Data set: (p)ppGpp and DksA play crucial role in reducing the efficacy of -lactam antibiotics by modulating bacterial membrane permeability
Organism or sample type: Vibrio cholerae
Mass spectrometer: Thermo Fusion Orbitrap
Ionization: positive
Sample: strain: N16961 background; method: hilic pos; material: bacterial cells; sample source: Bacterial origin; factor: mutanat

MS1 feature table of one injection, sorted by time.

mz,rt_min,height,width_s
826.0391,6.74,1.4e4,7
347.1925,6.74,1.3e4,7
84.0809,6.74,9.9e3,23
185.1285,6.74,9.2e3,11
764.0392,6.74,8.8e3,7
293.1748,6.74,8.5e3,222
147.1129,6.74,8.1e3,14
322.7612,6.74,7.6e3,28
172.1526,6.74,6.3e3,51
290.2690,6.74,6.3e3,41
127.0867,6.74,6.0e3,9
203.2230,6.77,5.4e4,34
306.7872,6.77,1.1e4,27
143.0816,6.77,7.7e3,11
104.9924,6.77,6.9e3,43
145.0972,6.77,6.4e3,27
99.0806,6.77,5.8e3,39
323.2987,6.77,5.7e3,46
200.1838,6.77,5.0e3,19
364.7120,6.77,4.8e3,21
611.1848,6.77,4.7e3,27
290.8132,6.77,4.6e3,18
111.1169,6.77,4.6e3,27
487.9745,6.77,4.3e3,16
364.3423,6.77,4.3e3,16
419.3157,6.80,4.6e4,121
254.8365,6.80,1.2e4,23
219.1340,6.80,1.0e4,7
420.6731,6.80,8.7e3,23
226.8208,6.80,7.6e3,23
164.0567,6.80,6.6e3,25
366.7251,6.80,5.8e3,21
537.1659,6.80,5.7e3,43
99.1170,6.80,4.8e3,14
114.0663,6.80,4.6e3,14
180.9785,6.80,4.3e3,28
117.0911,6.83,6.2e4,257
279.1591,6.83,4.4e4,135
163.1329,6.83,3.6e4,97
283.1054,6.83,2.8e4,11
270.8105,6.83,2.2e4,28
289.2738,6.83,2.1e4,151
234.8339,6.83,1.5e4,27
215.1754,6.83,1.3e4,7
275.0463,6.83,1.2e4,7
141.1638,6.83,1.2e4,105
107.0704,6.83,8.9e3,80
131.0816,6.83,8.3e3,18
712.2582,6.83,8.2e3,12
260.7609,6.83,8.0e3,21
251.2047,6.83,8.0e3,255
330.7665,6.83,7.4e3,21
418.6757,6.83,7.0e3,19
520.6293,6.83,6.8e3,19
292.7926,6.83,6.7e3,21
302.7506,6.83,6.3e3,14
274.8265,6.83,6.2e3,16
244.7870,6.83,6.0e3,16
466.6993,6.83,5.8e3,23
300.7534,6.83,5.5e3,16
187.1264,6.83,4.8e3,34
318.7196,6.83,4.8e3,11
101.0962,6.83,4.5e3,21
237.0904,6.86,5.6e4,9
103.0755,6.86,5.1e4,138
233.1496,6.86,2.7e4,7
235.1540,6.86,2.0e4,44
210.1700,6.86,1.9e4,250
296.3061,6.86,1.7e4,39
304.2483,6.86,1.5e4,51
247.2268,6.86,1.4e4,99
346.7405,6.86,1.4e4,27
148.6567,6.86,1.2e4,28
96.9219,6.86,1.1e4,28
382.6990,6.86,9.3e3,19
186.8283,6.86,8.3e3,19
324.7585,6.86,8.1e3,25
328.7692,6.86,8.1e3,23
336.6908,6.86,7.5e3,11
404.6990,6.86,6.9e3,21
368.7224,6.86,5.9e3,18
294.7898,6.86,5.7e3,19
139.9147,6.86,5.7e3,25
546.6533,6.86,5.5e3,19
422.6704,6.86,5.5e3,21
444.6994,6.86,5.3e3,23
199.1917,6.86,5.0e3,12
684.2030,6.86,4.9e3,43
282.8396,6.86,4.7e3,9
176.0929,6.86,4.5e3,9
89.1075,6.89,4.0e4,18
129.1023,6.89,2.6e4,9
286.7844,6.89,2.2e4,32
149.0234,6.89,2.0e4,110
297.2399,6.89,1.6e4,43
144.9275,6.89,1.5e4,18
297.2174,6.89,1.2e4,16
71.0857,6.89,9.7e3,48
384.6964,6.89,9.7e3,21
264.2534,6.89,9.5e3,71
